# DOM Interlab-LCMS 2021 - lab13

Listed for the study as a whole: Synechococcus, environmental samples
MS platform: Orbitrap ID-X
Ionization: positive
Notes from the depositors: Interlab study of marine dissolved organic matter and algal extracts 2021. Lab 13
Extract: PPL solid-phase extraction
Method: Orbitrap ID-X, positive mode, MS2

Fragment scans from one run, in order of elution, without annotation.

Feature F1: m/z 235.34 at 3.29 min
Strong [above 30% of base peak]: m/z 235.34, 175.26, 158.22
Medium [10-30%]: m/z 235.39, 217.31, 157.23, 132.18, 130.19
Weak [below 10%]: m/z 235.44, 235.38, 218.30, 217.35, 203.31, 186.24, 175.30, 173.54, 133.23, 94.16

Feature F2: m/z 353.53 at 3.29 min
Strong [above 30% of base peak]: m/z 353.53, 325.51
Medium [10-30%]: m/z 212.31
Weak [below 10%]: m/z 353.56, 353.48, 335.50, 335.46, 326.51, 321.43, 308.47, 307.48, 296.45, 195.27, 184.29, 173.54, 167.25, 127.16, 85.11

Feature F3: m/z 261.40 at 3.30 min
Strong [above 30% of base peak]: m/z 132.23, 86.18, 84.13
Medium [10-30%]: m/z 261.40, 261.38, 244.36, 198.31, 130.18
Weak [below 10%]: m/z 261.46, 261.42, 243.35, 229.32, 169.25, 149.17, 146.85, 142.19, 102.16, 86.15

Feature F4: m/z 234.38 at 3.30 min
Strong [above 30% of base peak]: m/z 234.38
Medium [10-30%]: m/z 202.32, 202.31, 175.26, 174.30, 158.22, 128.20, 110.17
Weak [below 10%]: m/z 234.42, 234.34, 152.22, 132.18, 130.19, 116.19, 114.17, 108.07, 74.13, 72.12

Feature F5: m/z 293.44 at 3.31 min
Strong [above 30% of base peak]: m/z 293.44
Medium [10-30%]: m/z 293.48, 293.40, 275.41
Weak [below 10%]: m/z 293.24, 276.43, 275.37, 275.21, 257.38, 249.37, 248.37, 247.39, 247.35, 231.38, 230.35, 205.30, 173.54, 167.25

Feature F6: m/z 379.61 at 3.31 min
Strong [above 30% of base peak]: m/z 250.33, 232.31
Medium [10-30%]: m/z 379.61, 379.56, 379.53, 251.34, 233.31
Weak [below 10%]: m/z 361.50, 344.47, 283.46, 238.31, 206.25, 204.28, 196.25, 178.23, 173.54, 105.14, 71.16

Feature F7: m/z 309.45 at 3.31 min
Strong [above 30% of base peak]: m/z 309.49, 309.45, 59.11
Medium [10-30%]: m/z 309.41, 292.41, 291.42, 173.54
Weak [below 10%]: m/z 292.37, 278.38, 277.39, 264.38, 263.40, 249.37, 247.39, 133.23, 127.16, 124.20, 69.10

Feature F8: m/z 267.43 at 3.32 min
Strong [above 30% of base peak]: m/z 267.43, 267.40, 235.38, 222.37, 124.20
Medium [10-30%]: m/z 250.35, 249.37, 207.35, 190.31, 112.19, 95.18
Weak [below 10%]: m/z 235.34, 226.33, 208.30, 179.29, 169.22, 162.25, 99.08

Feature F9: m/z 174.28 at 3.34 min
Strong [above 30% of base peak]: m/z 157.24, 139.21, 111.19, 97.16, 93.16
Medium [10-30%]: m/z 121.18, 79.13
Weak [below 10%]: m/z 174.30, 174.26, 114.20, 95.18, 95.14, 91.14, 81.11, 69.14, 67.12, 55.07

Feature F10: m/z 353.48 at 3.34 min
Strong [above 30% of base peak]: m/z 353.53
Medium [10-30%]: m/z 325.51, 212.31
Weak [below 10%]: m/z 353.56, 353.48, 336.44, 335.50, 335.46, 321.43, 308.47, 307.48, 195.27, 194.28, 184.29, 173.54, 167.25, 162.85, 110.93

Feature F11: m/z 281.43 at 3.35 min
Strong [above 30% of base peak]: m/z 281.43, 197.24
Medium [10-30%]: m/z 281.47, 281.39, 264.38, 263.40, 263.36, 249.37, 236.36, 169.22, 127.16
Weak [below 10%]: m/z 264.35, 173.54, 165.23, 137.16, 121.18, 120.20, 95.18

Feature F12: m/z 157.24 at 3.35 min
Strong [above 30% of base peak]: m/z 139.21, 121.18, 111.19, 97.16, 93.16, 79.13
Medium [10-30%]: m/z 95.14, 91.14
Weak [below 10%]: m/z 157.24, 105.15, 95.18, 81.11, 77.12, 69.14, 67.12, 55.11, 55.07, 53.09

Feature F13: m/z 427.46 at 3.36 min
Strong [above 30% of base peak]: m/z 427.46, 269.38
Medium [10-30%]: m/z 271.40, 129.18, 85.19
Weak [below 10%]: m/z 427.63, 427.60, 393.51, 299.42, 285.39, 270.38, 269.48, 212.27, 173.54, 147.21, 111.15, 101.16, 71.16

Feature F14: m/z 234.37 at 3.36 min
Strong [above 30% of base peak]: m/z 234.38
Medium [10-30%]: m/z 202.32, 175.26, 174.30
Weak [below 10%]: m/z 234.42, 234.34, 212.15, 202.31, 173.54, 158.22, 157.23, 152.22, 132.18, 130.19, 128.20, 116.19, 110.17, 72.12

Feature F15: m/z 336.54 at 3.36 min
Strong [above 30% of base peak]: m/z 336.55, 336.54, 336.51, 336.48, 319.45, 70.13
Medium [10-30%]: m/z 336.43, 319.49, 301.42, 208.25, 173.54, 122.19, 112.20, 89.15, 60.12
Weak [below 10%]: m/z 304.38, 277.43, 157.26

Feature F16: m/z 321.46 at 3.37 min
Strong [above 30% of base peak]: m/z 321.46, 303.43
Medium [10-30%]: m/z 321.50, 289.40, 229.32
Weak [below 10%]: m/z 321.54, 321.42, 304.42, 303.46, 303.40, 275.41, 259.40, 247.36, 243.35, 230.33, 163.09, 146.84, 111.15

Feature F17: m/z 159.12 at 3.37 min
Strong [above 30% of base peak]: m/z 115.09, 93.16, 85.11, 71.12, 55.99
Medium [10-30%]: m/z 159.26, 159.25, 141.22, 139.21, 136.08, 126.09, 113.17, 97.16, 95.18, 91.04, 79.13, 73.01, 57.09

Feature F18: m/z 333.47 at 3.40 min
Strong [above 30% of base peak]: m/z 333.47, 315.45
Medium [10-30%]: m/z 333.51, 301.42, 283.39
Weak [below 10%]: m/z 333.55, 333.44, 255.37, 241.34, 206.25, 202.31, 184.28, 128.20, 125.18, 111.15, 86.15, 83.13, 79.03

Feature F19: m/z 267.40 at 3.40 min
Strong [above 30% of base peak]: m/z 267.40, 249.37
Medium [10-30%]: m/z 267.44, 231.34, 221.35, 207.28, 203.32
Weak [below 10%]: m/z 267.36, 250.35, 235.34, 222.37, 207.32, 190.31, 169.22, 146.85, 124.20, 95.18, 69.14

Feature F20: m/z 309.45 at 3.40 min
Strong [above 30% of base peak]: m/z 309.49, 309.45, 59.11
Medium [10-30%]: m/z 291.42
Weak [below 10%]: m/z 309.53, 309.41, 292.41, 292.37, 277.39, 274.38, 273.39, 263.40, 249.37, 247.39, 173.54, 117.21

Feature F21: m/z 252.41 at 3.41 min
Strong [above 30% of base peak]: m/z 252.41
Medium [10-30%]: m/z 252.45, 252.37, 234.34
Weak [below 10%]: m/z 252.34, 234.38, 220.31, 206.32, 193.28, 192.29, 188.10, 176.28, 174.26, 173.54, 165.28, 160.27, 126.14, 88.13

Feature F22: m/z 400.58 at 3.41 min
Strong [above 30% of base peak]: m/z 365.49, 187.25, 173.22, 169.22, 155.19, 127.16, 111.15, 99.14
Medium [10-30%]: m/z 383.51, 383.48, 365.45, 347.46, 319.40, 205.27, 173.54, 129.18, 101.16, 85.11

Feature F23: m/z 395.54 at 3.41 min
Strong [above 30% of base peak]: m/z 395.58, 395.54, 218.32, 200.29, 182.26, 158.24, 140.21, 126.18
Medium [10-30%]: m/z 395.61, 378.50, 377.55, 377.51, 173.55, 170.26, 141.19, 98.16
Weak [below 10%]: m/z 105.97, 85.11

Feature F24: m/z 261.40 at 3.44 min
Strong [above 30% of base peak]: m/z 132.23, 84.13, 72.15
Medium [10-30%]: m/z 261.40, 261.38, 244.36, 184.28
Weak [below 10%]: m/z 261.45, 261.43, 261.42, 243.35, 198.31, 173.54, 170.29, 130.18, 55.11

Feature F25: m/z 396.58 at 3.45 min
Strong [above 30% of base peak]: m/z 396.60, 218.32, 200.29, 182.26, 170.26, 126.18
Medium [10-30%]: m/z 396.56, 396.52, 379.53, 378.50, 173.54, 158.24, 141.19, 140.21, 98.16
Weak [below 10%]: m/z 396.65, 379.49, 109.14

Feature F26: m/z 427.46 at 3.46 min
Strong [above 30% of base peak]: m/z 427.46, 269.38
Medium [10-30%]: m/z 427.60, 271.40, 173.54, 147.21, 129.18, 111.15, 101.16, 85.19, 71.16
Weak [below 10%]: m/z 427.64, 427.43, 410.56, 410.52, 299.42, 270.38, 269.48

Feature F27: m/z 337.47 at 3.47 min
Strong [above 30% of base peak]: m/z 337.51, 337.47
Medium [10-30%]: m/z 337.55, 320.43, 319.45, 306.46, 305.42, 173.55, 85.11
Weak [below 10%]: m/z 337.44, 319.48, 302.42, 292.41, 291.42, 277.39, 231.29, 218.30, 130.22

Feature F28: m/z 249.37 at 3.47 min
Strong [above 30% of base peak]: m/z 233.32, 88.13
Medium [10-30%]: m/z 215.29, 164.23, 146.20, 140.21, 59.11
Weak [below 10%]: m/z 234.34, 233.36, 233.35, 205.30, 187.27, 146.85, 146.85, 122.18, 120.20, 107.19, 95.14

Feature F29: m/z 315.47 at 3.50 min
Strong [above 30% of base peak]: m/z 315.48, 315.45, 149.21
Medium [10-30%]: m/z 315.51, 281.38, 216.34, 105.14
Weak [below 10%]: m/z 315.41, 299.41, 299.37, 173.54, 165.25, 163.24, 121.22, 95.18, 91.14, 83.13, 81.15

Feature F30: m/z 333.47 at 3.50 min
Strong [above 30% of base peak]: m/z 333.47, 315.45
Medium [10-30%]: m/z 333.51, 301.42, 283.39, 202.31, 125.18, 86.15
Weak [below 10%]: m/z 333.44, 255.37, 241.34, 184.28, 142.23, 138.16, 128.20, 111.15, 83.13

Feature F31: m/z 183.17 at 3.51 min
Strong [above 30% of base peak]: m/z 114.08
Medium [10-30%]: m/z 142.10, 138.23, 132.11, 123.20, 73.01, 57.00
Weak [below 10%]: m/z 183.29, 183.28, 183.25, 165.25, 160.13, 119.20, 119.09, 105.17, 98.07, 95.18, 91.04

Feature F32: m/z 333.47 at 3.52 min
Strong [above 30% of base peak]: m/z 321.43, 317.43, 316.47, 316.45, 202.31, 184.28, 173.54, 142.23, 128.20, 125.18, 111.15, 86.15, 83.13
Medium [10-30%]: m/z 275.38, 256.39, 203.24, 173.30, 91.11

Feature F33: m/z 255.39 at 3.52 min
Strong [above 30% of base peak]: m/z 255.39, 98.16
Medium [10-30%]: m/z 255.42, 195.31, 173.54, 130.21, 93.16, 70.13
Weak [below 10%]: m/z 255.44, 237.36, 223.33, 209.27, 195.31, 195.29, 177.27, 125.18, 95.18, 55.07

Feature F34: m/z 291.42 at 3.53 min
Strong [above 30% of base peak]: m/z 291.46, 291.42, 232.30
Medium [10-30%]: m/z 273.39, 259.36, 251.29, 250.33, 245.37, 229.36, 166.29
Weak [below 10%]: m/z 291.39, 274.41, 274.38, 247.39, 232.33, 204.28, 161.22, 105.14

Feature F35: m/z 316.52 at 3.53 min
Strong [above 30% of base peak]: m/z 316.53, 216.34
Medium [10-30%]: m/z 316.51, 316.47, 176.27, 159.22
Weak [below 10%]: m/z 316.48, 316.43, 281.38, 242.38, 217.34, 185.09, 173.55, 123.24, 115.15, 99.14, 87.13, 85.15

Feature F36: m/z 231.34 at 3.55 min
Strong [above 30% of base peak]: m/z 231.34, 231.31
Medium [10-30%]: m/z 231.39, 231.38, 216.30, 203.32, 188.28, 139.21, 135.25, 97.16, 93.16
Weak [below 10%]: m/z 231.37, 213.28, 206.76, 121.22, 106.07, 83.17, 69.14

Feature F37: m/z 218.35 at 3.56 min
Strong [above 30% of base peak]: m/z 114.20
Medium [10-30%]: m/z 218.37, 218.35, 200.33, 132.23, 96.18, 69.14
Weak [below 10%]: m/z 218.33, 195.18, 177.15, 173.54, 151.23, 123.20, 115.09, 97.16, 87.13, 86.15, 79.13

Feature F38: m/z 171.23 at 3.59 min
Strong [above 30% of base peak]: m/z 171.32, 139.18, 111.15, 89.16, 79.13, 72.12, 55.11
Medium [10-30%]: m/z 171.23, 135.18, 125.18, 107.19, 97.16, 97.10, 95.14, 93.16, 83.17, 81.15, 69.07

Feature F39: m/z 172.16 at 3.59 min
Strong [above 30% of base peak]: m/z 154.24, 149.12, 131.10, 108.06
Medium [10-30%]: m/z 172.34, 172.28, 172.27, 172.25, 126.22, 126.09, 90.03, 72.00, 55.11
Weak [below 10%]: m/z 109.21, 98.16, 83.17, 73.01, 67.12

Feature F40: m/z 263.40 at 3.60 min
Strong [above 30% of base peak]: m/z 263.40, 213.31
Medium [10-30%]: m/z 245.37, 231.34, 216.32, 158.25
Weak [below 10%]: m/z 263.44, 263.36, 245.30, 216.30, 203.32, 198.28, 185.29, 184.26, 174.26, 144.22, 70.13, 69.10

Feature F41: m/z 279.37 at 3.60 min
Strong [above 30% of base peak]: m/z 279.41, 279.37, 219.27
Medium [10-30%]: m/z 279.45, 261.38, 149.17
Weak [below 10%]: m/z 279.49, 262.37, 247.35, 234.34, 233.36, 229.32, 201.30, 201.25, 188.28, 187.27, 174.25, 173.54

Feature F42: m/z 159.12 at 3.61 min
Strong [above 30% of base peak]: m/z 159.26, 72.12
Medium [10-30%]: m/z 115.09, 114.17, 95.18, 55.99
Weak [below 10%]: m/z 136.08, 131.22, 113.17, 97.06, 96.18, 91.04, 85.11, 81.15, 73.01, 71.12, 70.10, 67.12

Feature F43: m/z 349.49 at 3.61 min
Strong [above 30% of base peak]: m/z 349.52, 349.49, 331.49
Medium [10-30%]: m/z 349.56, 332.44, 331.46, 313.46, 218.33
Weak [below 10%]: m/z 332.50, 331.52, 317.43, 309.45, 305.45, 294.75, 257.38, 215.32, 173.55, 146.85

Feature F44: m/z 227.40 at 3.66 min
Strong [above 30% of base peak]: m/z 227.40, 100.21
Medium [10-30%]: m/z 209.37, 55.11
Weak [below 10%]: m/z 195.24, 195.16, 182.13, 167.27, 167.24, 120.09, 117.25, 111.15, 107.19, 93.16, 83.17

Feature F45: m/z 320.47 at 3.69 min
Strong [above 30% of base peak]: m/z 320.54, 320.50, 320.47, 230.38
Medium [10-30%]: m/z 276.43, 258.40
Weak [below 10%]: m/z 320.43, 303.43, 302.44, 289.40, 240.38, 231.39, 202.36, 202.32, 168.27, 167.94, 139.18, 138.19

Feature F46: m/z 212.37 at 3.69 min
Strong [above 30% of base peak]: m/z 212.37, 138.26
Medium [10-30%]: m/z 84.16
Weak [below 10%]: m/z 212.35, 212.34, 212.30, 180.28, 173.54, 152.26, 152.22

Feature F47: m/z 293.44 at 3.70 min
Strong [above 30% of base peak]: m/z 293.44
Medium [10-30%]: m/z 293.48, 293.40, 275.41, 231.38
Weak [below 10%]: m/z 276.40, 275.37, 249.41, 247.39, 234.34, 229.36, 220.35, 205.26, 203.35, 173.55, 124.20, 111.15, 85.11

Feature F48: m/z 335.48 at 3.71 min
Strong [above 30% of base peak]: m/z 335.54, 335.49, 188.28, 174.25, 146.23, 128.20, 102.16
Medium [10-30%]: m/z 335.46, 303.43, 59.11
Weak [below 10%]: m/z 317.46, 189.28, 175.25, 146.86, 146.85, 114.17, 100.18, 86.15

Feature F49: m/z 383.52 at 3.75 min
Strong [above 30% of base peak]: m/z 383.53, 351.47
Medium [10-30%]: m/z 383.71, 383.56, 365.50, 352.47, 333.44, 319.41, 291.39
Weak [below 10%]: m/z 383.60, 366.48, 348.45, 305.42, 275.38, 261.38, 229.32, 173.54

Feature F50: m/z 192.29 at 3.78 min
Strong [above 30% of base peak]: m/z 192.37, 192.33, 192.29, 160.23, 91.14
Medium [10-30%]: m/z 192.34, 192.31, 192.27, 192.26, 173.54, 164.27, 132.21, 128.15, 119.17, 100.21
Weak [below 10%]: m/z 117.17, 105.11, 86.18

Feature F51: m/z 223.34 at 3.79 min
Strong [above 30% of base peak]: m/z 117.17, 59.11
Medium [10-30%]: m/z 114.08
Weak [below 10%]: m/z 223.37, 223.34, 223.33, 209.30, 173.54, 168.23, 163.26, 160.13, 156.13, 142.10, 132.11, 103.14, 93.16, 89.15, 87.13

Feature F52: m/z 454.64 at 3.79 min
Strong [above 30% of base peak]: m/z 204.29, 186.26, 138.19, 126.18
Medium [10-30%]: m/z 454.66, 236.35, 187.25, 173.54, 168.23, 144.21, 127.16, 84.13
Weak [below 10%]: m/z 437.59, 422.58, 205.29, 180.28, 159.22, 99.14

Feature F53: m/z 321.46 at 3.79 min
Strong [above 30% of base peak]: m/z 321.46
Medium [10-30%]: m/z 321.50, 321.43, 303.43, 289.40, 201.30
Weak [below 10%]: m/z 321.54, 304.42, 303.40, 262.32, 261.38, 243.35, 231.39, 229.31, 221.26, 219.33, 216.32, 95.15

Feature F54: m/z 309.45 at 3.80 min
Strong [above 30% of base peak]: m/z 309.49, 309.45
Medium [10-30%]: m/z 309.41, 292.41, 291.42, 277.39, 59.11
Weak [below 10%]: m/z 291.39, 264.38, 263.40, 259.36, 249.37, 245.25, 231.34, 204.30, 133.23, 123.20

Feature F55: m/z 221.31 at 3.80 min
Strong [above 30% of base peak]: m/z 120.20
Medium [10-30%]: m/z 221.31, 180.28
Weak [below 10%]: m/z 221.38, 221.35, 221.34, 203.32, 196.29, 178.26, 163.24, 131.18, 121.18, 103.16, 102.19, 93.16, 58.12

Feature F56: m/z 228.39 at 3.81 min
Strong [above 30% of base peak]: m/z 228.39, 228.35, 182.30, 136.25, 122.22
Medium [10-30%]: m/z 228.42, 228.33, 210.39, 210.36, 154.28, 133.23, 119.20, 95.18, 93.16
Weak [below 10%]: m/z 126.14, 120.09, 105.17, 80.13

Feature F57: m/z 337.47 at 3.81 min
Strong [above 30% of base peak]: m/z 337.51, 337.47
Medium [10-30%]: m/z 337.55, 319.45, 305.42
Weak [below 10%]: m/z 320.43, 319.48, 301.42, 293.44, 291.42, 275.41, 261.38, 247.39, 173.54, 161.27, 111.15, 85.11, 69.10

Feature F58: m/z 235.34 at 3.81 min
Strong [above 30% of base peak]: m/z 235.34, 175.26, 158.22
Medium [10-30%]: m/z 235.39, 235.38, 157.23, 143.26, 132.18, 130.19
Weak [below 10%]: m/z 235.30, 218.30, 217.31, 199.38, 186.24, 177.28, 114.20, 94.16, 84.16

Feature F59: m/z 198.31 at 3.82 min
Strong [above 30% of base peak]: m/z 139.21, 115.09, 100.17, 93.16, 74.17
Medium [10-30%]: m/z 181.27, 167.26, 167.24, 154.11, 140.25, 136.08, 125.13, 121.18, 95.14, 79.13, 67.12, 55.99, 55.11

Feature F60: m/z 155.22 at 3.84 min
Strong [above 30% of base peak]: m/z 155.22, 114.20, 111.15, 81.15
Medium [10-30%]: m/z 137.20, 132.11, 129.18, 114.08, 109.17, 95.14, 91.04, 83.13, 79.13, 73.01, 67.12, 55.07
Weak [below 10%]: m/z 155.31, 99.14

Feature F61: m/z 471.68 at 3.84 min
Strong [above 30% of base peak]: m/z 236.35, 204.29, 186.26, 126.18
Medium [10-30%]: m/z 455.57, 437.58, 437.54, 422.58, 419.55, 419.51, 391.49, 197.24, 187.25, 173.55, 168.23, 144.21, 138.19, 127.16

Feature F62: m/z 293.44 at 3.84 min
Strong [above 30% of base peak]: m/z 293.44
Medium [10-30%]: m/z 293.48, 275.41, 206.32
Weak [below 10%]: m/z 293.40, 276.40, 275.37, 261.38, 249.41, 247.39, 243.35, 233.36, 231.38, 229.26, 179.28, 136.21, 127.16, 123.20

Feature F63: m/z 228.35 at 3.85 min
Strong [above 30% of base peak]: m/z 228.39, 228.35, 182.30, 122.22
Medium [10-30%]: m/z 154.28, 150.24, 136.25, 95.18
Weak [below 10%]: m/z 210.36, 154.24, 133.23, 123.20, 119.20, 112.15, 108.19, 93.16, 80.13, 74.10

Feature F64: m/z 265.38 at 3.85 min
Strong [above 30% of base peak]: m/z 265.42, 265.38, 247.35
Medium [10-30%]: m/z 247.39, 237.36, 219.33, 203.32, 174.25, 120.20
Weak [below 10%]: m/z 265.35, 234.27, 233.32, 205.30, 201.30, 191.31, 190.24, 175.26, 137.22

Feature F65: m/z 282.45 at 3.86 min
Strong [above 30% of base peak]: m/z 282.45
Medium [10-30%]: m/z 282.49, 282.41, 264.38
Weak [below 10%]: m/z 282.50, 282.38, 264.42, 250.39, 250.36, 236.36, 232.33, 208.34, 204.30, 194.31, 176.28, 173.54

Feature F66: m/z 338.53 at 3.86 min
Strong [above 30% of base peak]: m/z 338.53
Medium [10-30%]: m/z 338.57, 338.50, 338.48, 321.46
Weak [below 10%]: m/z 338.46, 322.45, 321.43, 320.47, 307.43, 307.40, 306.42, 289.40, 266.40, 261.38, 123.20

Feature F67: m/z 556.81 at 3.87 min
Strong [above 30% of base peak]: m/z 556.81, 174.29, 173.54
Medium [10-30%]: m/z 556.77, 160.26, 110.17
Weak [below 10%]: m/z 521.65, 503.62, 475.59, 301.44, 188.31, 170.25, 156.26, 125.18, 124.20, 116.19, 98.19, 88.16

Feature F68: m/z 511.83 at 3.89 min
Strong [above 30% of base peak]: m/z 511.83, 173.54, 154.24
Medium [10-30%]: m/z 511.73, 511.70, 495.61, 494.62, 477.61, 341.56, 256.42, 239.38, 173.55, 171.28, 153.25, 86.15
Weak [below 10%]: m/z 494.67, 493.80, 477.58

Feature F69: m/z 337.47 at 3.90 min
Strong [above 30% of base peak]: m/z 337.47
Medium [10-30%]: m/z 337.51, 305.42
Weak [below 10%]: m/z 337.55, 337.31, 320.43, 319.48, 319.45, 301.42, 293.44, 275.41, 261.38, 247.39, 243.35, 189.29, 173.54, 161.27

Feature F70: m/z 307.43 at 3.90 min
Strong [above 30% of base peak]: m/z 292.41, 291.42, 277.39, 59.11
Medium [10-30%]: m/z 291.39, 263.40, 249.37, 246.36, 245.25, 233.36, 233.33, 231.34, 192.29, 173.54, 141.19, 117.21, 111.15, 97.12

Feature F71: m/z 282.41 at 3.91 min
Strong [above 30% of base peak]: m/z 282.45, 282.41, 264.38
Medium [10-30%]: m/z 282.49, 204.30
Weak [below 10%]: m/z 264.42, 250.36, 241.36, 236.36, 232.33, 220.32, 208.34, 176.28, 146.85, 131.18, 130.22, 127.16, 103.16

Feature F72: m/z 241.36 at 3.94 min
Strong [above 30% of base peak]: m/z 241.36, 130.22, 84.13, 70.13
Medium [10-30%]: m/z 241.39, 209.30, 182.26, 181.28
Weak [below 10%]: m/z 223.33, 200.40, 196.29, 181.27, 178.16, 167.25, 160.13, 132.11, 108.15, 107.19

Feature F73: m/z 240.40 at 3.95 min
Strong [above 30% of base peak]: m/z 240.43, 240.40, 240.36, 240.34, 130.22, 84.13, 70.13
Medium [10-30%]: m/z 240.32, 222.37, 222.33, 208.30, 182.26, 181.28, 173.54, 137.18, 114.20, 103.18

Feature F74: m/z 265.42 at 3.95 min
Strong [above 30% of base peak]: m/z 265.42, 247.39, 219.37
Medium [10-30%]: m/z 265.38, 72.15
Weak [below 10%]: m/z 265.46, 248.39, 248.37, 247.35, 233.32, 220.31, 203.32, 178.29, 177.28, 173.55, 164.26
